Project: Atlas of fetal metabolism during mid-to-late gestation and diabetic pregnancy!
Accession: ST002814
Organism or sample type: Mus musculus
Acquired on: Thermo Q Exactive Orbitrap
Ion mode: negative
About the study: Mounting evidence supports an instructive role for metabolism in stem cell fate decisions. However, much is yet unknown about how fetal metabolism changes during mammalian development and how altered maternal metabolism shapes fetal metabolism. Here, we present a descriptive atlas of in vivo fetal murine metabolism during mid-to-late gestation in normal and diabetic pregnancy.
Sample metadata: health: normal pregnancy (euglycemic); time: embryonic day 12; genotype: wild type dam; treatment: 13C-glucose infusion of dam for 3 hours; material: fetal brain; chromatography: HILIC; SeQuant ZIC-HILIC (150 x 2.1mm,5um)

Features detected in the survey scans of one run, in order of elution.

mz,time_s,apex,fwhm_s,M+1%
768.736,1103,3.2e4,27,-
144.955,1103,3.0e4,58,-
184.951,1103,2.7e4,17,-
355.872,1107,2.3e5,17,-
375.868,1107,2.2e5,14,-
100.973,1107,2.1e5,17,-
122.951,1107,1.7e5,17,-
522.805,1107,1.6e5,17,-
628.769,1107,1.6e5,14,-
100.995,1107,1.4e5,31,-
840.697,1107,1.4e5,14,-
182.988,1107,1.2e5,41,-
673.763,1107,1.0e5,14,-
122.980,1107,1.0e5,20,-
562.797,1107,8.6e4,14,-
160.963,1107,8.1e4,41,-
100.998,1107,6.6e4,31,-
188.909,1107,6.5e4,31,-
587.795,1107,6.4e4,17,-
188.964,1107,4.9e4,21,-
122.985,1107,3.9e4,24,-
185.026,1107,3.9e4,120,-
100.977,1107,3.8e4,27,-
166.978,1107,3.4e4,27,-
115.000,1107,2.8e4,72,-
146.986,1107,2.7e4,41,-
165.013,1107,2.3e4,20,-
456.833,1110,2.0e5,17,-
183.028,1110,1.1e5,44,-
394.859,1110,5.5e4,14,-
372.877,1110,5.4e4,14,-
312.874,1110,5.3e4,17,-
328.887,1110,4.3e4,14,-
178.933,1114,1.2e5,31,-
187.933,1114,1.0e5,24,-
246.903,1114,9.9e4,17,-
472.807,1114,9.7e4,14,-
532.770,1114,7.3e4,14,-
116.971,1114,5.9e4,14,-
282.902,1114,3.1e4,27,-
95.004,1114,2.4e4,161,-
382.817,1117,2.1e5,17,-
222.923,1117,1.3e5,38,-
548.744,1117,8.0e4,10,-
388.851,1117,7.4e4,17,-
328.848,1117,6.6e4,17,-
266.913,1117,6.6e4,24,-
82.973,1117,6.1e4,14,-
72.960,1117,3.7e4,38,-
344.861,1117,3.6e4,14,-
204.943,1117,2.7e4,21,-
204.879,1117,2.6e4,17,-
464.762,1120,1.9e5,21,-
262.877,1120,1.5e5,31,-
202.939,1120,1.1e5,38,-
116.952,1120,1.0e5,27,-
564.718,1120,8.5e4,21,-
182.956,1120,8.4e4,120,-
426.807,1120,8.2e4,17,-
216.930,1120,7.9e4,38,-
466.760,1120,5.8e4,17,-
360.835,1120,4.9e4,24,-
586.700,1120,4.8e4,17,-
269.879,1120,4.6e4,27,-
98.947,1120,4.3e4,17,-
384.815,1120,4.1e4,21,-
163.935,1120,3.9e4,28,-
116.939,1120,2.8e4,24,-
366.869,1120,2.8e4,27,-
204.836,1120,2.2e4,17,-
72.975,1124,1.0e5,24,-
344.822,1124,9.9e4,31,-
160.895,1124,8.7e4,14,-
72.952,1124,8.0e4,17,-
160.940,1124,6.2e4,31,-
400.789,1124,5.3e4,24,-
198.831,1124,4.9e4,17,-
306.867,1124,4.8e4,27,-
602.674,1124,4.5e4,17,-
444.779,1124,4.2e4,28,-
116.949,1124,3.8e4,28,-
184.987,1124,3.5e4,52,-
536.702,1124,2.8e4,31,-
644.691,1124,2.2e4,45,-
166.935,1124,2.1e4,31,-
398.791,1127,2.1e5,31,-
116.953,1127,1.9e5,17,-
116.943,1127,1.9e5,14,-
480.736,1127,1.7e5,42,-
404.825,1127,1.5e5,27,-
442.781,1127,1.5e5,28,-
159.005,1127,9.6e4,34,-
504.781,1127,7.1e4,28,-
284.885,1127,7.1e4,28,-
116.964,1127,6.9e4,34,-
482.734,1127,6.1e4,38,-
198.894,1127,6.0e4,14,-
202.917,1127,5.9e4,62,-
194.907,1127,5.6e4,28,-
642.692,1127,5.3e4,35,-
176.938,1127,4.9e4,41,-
202.900,1127,4.2e4,28,-
196.925,1127,3.9e4,31,-
406.823,1127,3.6e4,28,-
115.015,1127,3.4e4,41,-
240.895,1127,3.3e4,24,-
220.848,1127,2.9e4,17,-
179.928,1127,2.8e4,24,-
384.841,1127,2.4e4,38,-
138.990,1127,2.2e4,28,-
202.945,1127,2.1e4,24,-
702.630,1127,2.0e4,45,-
109.039,1127,1.8e4,21,-
120.960,1127,1.7e4,28,-
658.640,1127,1.6e4,24,-
458.755,1131,2.2e5,31,-
294.825,1131,2.2e5,24,-
238.897,1131,2.1e5,28,-
141.972,1131,1.8e5,31,-
382.843,1131,1.5e5,28,-
520.754,1131,1.3e5,35,-
161.002,1131,1.3e5,14,-
161.956,1131,1.3e5,34,-
72.985,1131,1.3e5,14,-
256.869,1131,1.2e5,28,-
183.029,1131,1.2e5,78,-
240.856,1131,1.1e5,24,-
194.948,1131,1.1e5,66,-
360.861,1131,1.1e5,24,-
160.971,1131,1.1e5,17,-
134.969,1131,1.1e5,34,-
72.975,1131,1.0e5,24,-
244.931,1131,1.0e5,38,-
116.941,1131,1.0e5,28,-
182.991,1131,9.2e4,31,-
580.693,1131,8.9e4,42,-
198.979,1131,8.8e4,21,-
596.666,1131,8.5e4,48,-
658.667,1131,8.4e4,45,-
198.935,1131,8.1e4,21,-
430.738,1131,8.0e4,55,-
158.949,1131,7.5e4,34,-
174.923,1131,7.5e4,28,-
160.927,1131,7.4e4,24,-
460.753,1131,6.9e4,38,-
542.736,1131,6.9e4,38,-
236.958,1131,6.6e4,17,-
138.958,1131,6.6e4,31,-
160.943,1131,6.5e4,28,-
154.965,1131,6.4e4,17,-
138.983,1131,6.2e4,31,-
159.964,1131,6.1e4,31,-
236.900,1131,6.0e4,21,-
116.951,1131,6.0e4,38,-
620.711,1131,5.9e4,55,-
340.812,1131,5.8e4,21,-
154.934,1131,5.7e4,28,-
116.965,1131,5.0e4,24,-
119.000,1131,3.8e4,31,-
718.604,1131,3.6e4,42,-
118.991,1131,3.5e4,28,-
224.883,1131,3.5e4,24,-
114.979,1131,3.5e4,28,-
314.850,1131,3.3e4,73,-
582.690,1131,3.3e4,42,-
160.920,1131,3.2e4,24,-
576.683,1131,3.0e4,48,-
244.892,1131,2.9e4,24,-
598.729,1131,2.9e4,21,-
96.009,1131,2.9e4,28,-
552.676,1131,2.8e4,38,-
222.020,1131,2.7e4,38,-
440.769,1131,2.7e4,21,-
664.674,1131,2.7e4,42,-
604.736,1131,2.7e4,35,-
160.975,1131,2.6e4,24,-
95.994,1131,2.6e4,21,-
118.970,1131,2.6e4,31,-
74.973,1131,2.4e4,28,-
210.881,1131,2.4e4,14,-
160.936,1131,2.2e4,24,-
614.638,1131,2.1e4,45,-
362.794,1131,2.1e4,31,-
636.620,1131,2.0e4,28,-
570.698,1131,1.8e4,24,-
414.765,1134,2.0e5,31,-
177.930,1134,2.0e5,28,-
115.974,1134,1.8e5,34,-
242.894,1134,1.7e5,28,-
496.710,1134,1.6e5,48,-
97.982,1134,1.5e5,34,-
536.728,1134,1.4e5,31,-
474.729,1134,1.4e5,52,-
376.770,1134,1.3e5,24,-
232.904,1134,9.8e4,66,-
285.853,1134,9.6e4,28,-
558.710,1134,9.3e4,42,-
400.814,1134,8.6e4,28,-
98.947,1134,7.5e4,21,-
498.708,1134,7.4e4,48,-
416.763,1134,7.0e4,28,-
203.907,1134,6.9e4,28,-
476.726,1134,6.9e4,24,-
376.809,1134,6.6e4,24,-
498.773,1134,6.2e4,21,-
301.827,1134,6.1e4,21,-
512.684,1134,6.0e4,55,-
636.684,1134,5.8e4,52,-
100.963,1134,5.5e4,34,-
538.726,1134,5.5e4,28,-
179.909,1134,4.9e4,28,-
266.010,1134,4.8e4,90,-
674.640,1134,4.5e4,48,-
432.736,1134,4.2e4,21,-
201.944,1134,4.0e4,38,-
182.909,1134,3.9e4,21,-
392.783,1134,3.7e4,17,-
634.621,1134,3.5e4,35,-
141.953,1134,3.4e4,38,-
140.018,1134,3.1e4,24,-
150.946,1134,3.0e4,24,-
164.954,1134,2.9e4,523,-
280.849,1134,2.9e4,21,-
500.745,1134,2.9e4,35,-
134.924,1134,2.9e4,38,-
401.783,1134,2.8e4,24,-
622.709,1134,2.8e4,31,-
482.798,1134,2.7e4,14,-
508.732,1134,2.7e4,45,-
569.700,1134,2.5e4,38,-
180.951,1134,2.5e4,31,-
296.823,1134,2.5e4,14,-
698.620,1134,2.4e4,42,-
628.665,1134,2.3e4,24,-
742.648,1134,2.3e4,24,-
734.577,1134,2.1e4,55,-
324.855,1134,2.1e4,31,-
509.731,1134,1.9e4,41,-
190.891,1134,1.9e4,69,-
720.603,1134,1.9e4,38,-
156.907,1134,1.7e4,38,-
116.962,1138,1.1e5,38,-
160.925,1138,9.9e4,24,-
172.916,1138,9.3e4,97,-
72.961,1138,9.0e4,24,-
160.969,1138,7.8e4,38,-
156.938,1138,7.0e4,93,-
198.873,1138,6.6e4,28,-
116.967,1138,6.4e4,31,-
116.976,1138,6.3e4,42,-
160.954,1138,6.0e4,38,-
150.958,1138,5.8e4,55,-
198.895,1138,5.7e4,24,-
236.765,1138,4.8e4,21,-
138.896,1138,4.4e4,31,-
522.752,1138,4.3e4,42,-
220.852,1138,4.1e4,24,-
560.708,1138,4.1e4,28,-
598.664,1138,4.0e4,52,-
72.971,1138,3.9e4,42,-
514.682,1138,3.6e4,52,-
696.622,1138,3.5e4,55,-
130.974,1138,3.4e4,38,-
97.964,1138,3.2e4,31,-
276.894,1138,3.1e4,31,-
720.666,1138,3.0e4,31,-
158.910,1138,2.6e4,24,-
95.959,1138,2.5e4,28,-
780.604,1138,2.5e4,38,-
182.979,1138,2.5e4,213,-
139.956,1138,2.3e4,21,-
577.688,1138,2.2e4,35,-
544.734,1138,2.1e4,24,-
139.930,1138,2.1e4,24,-
118.942,1138,1.9e4,21,-
72.972,1138,1.7e4,14,-
116.954,1141,1.8e5,38,-
116.973,1141,1.7e5,21,-
182.896,1141,1.0e5,28,-
160.893,1141,9.6e4,24,-
72.952,1141,9.3e4,24,-
161.004,1141,7.3e4,17,-
183.031,1141,7.3e4,38,-
72.985,1141,6.5e4,17,-
198.829,1141,5.8e4,21,-
574.684,1141,4.9e4,59,-
154.863,1141,4.6e4,28,-
220.800,1141,4.1e4,31,-
680.648,1141,3.5e4,48,-
618.648,1141,3.4e4,48,-
184.895,1141,3.3e4,55,-
340.829,1141,2.6e4,28,-
619.679,1141,2.1e4,21,-
818.560,1141,2.1e4,35,-
118.922,1141,2.1e4,24,-
834.534,1141,1.7e4,28,-
796.579,1141,1.6e4,42,-
620.646,1145,3.1e4,35,-
198.976,1145,2.5e4,21,-
856.515,1145,2.0e4,55,-
245.977,1145,1.5e4,243,-
182.902,1148,3.8e4,48,-
660.665,1148,3.2e4,55,-
566.698,1148,1.7e4,38,-
736.575,1148,1.3e4,24,-
281.248,1151,2.4e4,76,-
584.689,1151,1.2e4,35,-
182.998,1155,2.5e4,55,-
184.951,1158,2.4e4,38,-
627.666,1158,1.8e4,34,-
567.696,1158,1.4e4,35,-
676.637,1162,2.0e4,45,-
178.902,1162,1.5e4,185,-
120.971,1165,2.0e5,482,-
736.641,1165,1.5e4,24,-
182.897,1169,9.9e4,56,-
182.955,1169,7.8e4,69,-
94.955,1169,2.3e4,66,-
370.804,1169,1.9e4,38,-
534.709,1169,1.4e4,24,-
194.936,1169,1.3e4,45,-
184.952,1172,2.5e4,67,-
396.795,1172,1.9e4,31,-
94.976,1172,1.4e4,52,-
522.726,1172,1.3e4,24,-
161.943,1172,1.3e4,21,-
498.736,1176,1.3e4,34,-
94.969,1179,1.6e4,45,-
91.030,1179,1.4e4,94,-
182.955,1183,7.4e4,91,-
380.822,1183,2.1e4,48,-
294.851,1183,1.9e4,48,-
470.760,1183,1.6e4,38,-
117.953,1183,1.6e4,49,-
272.837,1183,1.5e4,52,-
324.855,1183,1.4e4,28,-
392.773,1183,1.4e4,35,-
442.768,1183,1.3e4,28,-
254.862,1186,4.7e4,45,-
336.808,1186,1.6e4,45,-
365.966,1186,1.6e4,45,-
270.848,1186,1.6e4,31,-
266.892,1186,1.6e4,38,-
492.742,1186,1.4e4,31,-
156.907,1186,1.3e4,222,-
182.956,1189,7.0e4,24,-
376.799,1189,2.4e4,42,-
354.830,1189,1.5e4,28,-
210.925,1193,5.8e4,38,-
278.877,1193,3.4e4,28,-
360.824,1193,2.4e4,39,-
448.789,1193,2.3e4,21,-
320.833,1193,2.2e4,25,-
386.825,1193,1.7e4,25,-
192.915,1193,1.4e4,42,-
426.808,1193,1.3e4,28,-
326.851,1196,7.5e4,28,-
216.930,1196,4.7e4,35,-
366.843,1196,2.8e4,28,-
250.918,1196,1.9e4,53,-
352.840,1196,1.8e4,53,-
364.848,1196,1.5e4,32,-
408.807,1196,1.4e4,28,-
287.992,1196,1.4e4,53,-
328.849,1196,1.3e4,28,-
143.914,1196,1.3e4,60,-
182.936,1200,8.7e4,28,-
182.988,1200,6.8e4,35,-
270.893,1200,5.4e4,36,-
238.888,1200,5.3e4,53,-
184.933,1200,3.1e4,69,-
222.910,1200,2.5e4,25,-
344.851,1200,2.4e4,53,-
282.902,1200,2.2e4,39,-
94.969,1200,2.1e4,21,-
182.982,1200,1.7e4,74,-
432.815,1200,1.5e4,25,-
103.998,1200,1.4e4,209,-
244.905,1204,1.2e5,46,-
330.859,1204,2.9e4,46,-
392.833,1204,2.0e4,60,-
292.875,1204,1.7e4,46,-
304.860,1204,1.7e4,39,-
174.917,1204,1.6e4,46,-
327.984,1204,1.5e4,42,-
350.869,1207,2.2e4,56,-
95.004,1207,2.1e4,77,-
536.782,1207,1.3e4,81,-
322.870,1207,1.3e4,60,-
310.877,1211,5.3e4,53,-
288.895,1211,3.2e4,178,-
370.852,1211,3.0e4,53,-
182.938,1214,6.4e4,25,-
184.989,1214,2.1e4,66,-
94.970,1214,1.4e4,18,-
183.030,1218,9.2e4,42,-
182.899,1218,8.5e4,18,-
185.028,1218,3.0e4,42,-
200.956,1221,5.8e4,161,-
266.929,1221,1.9e4,157,-
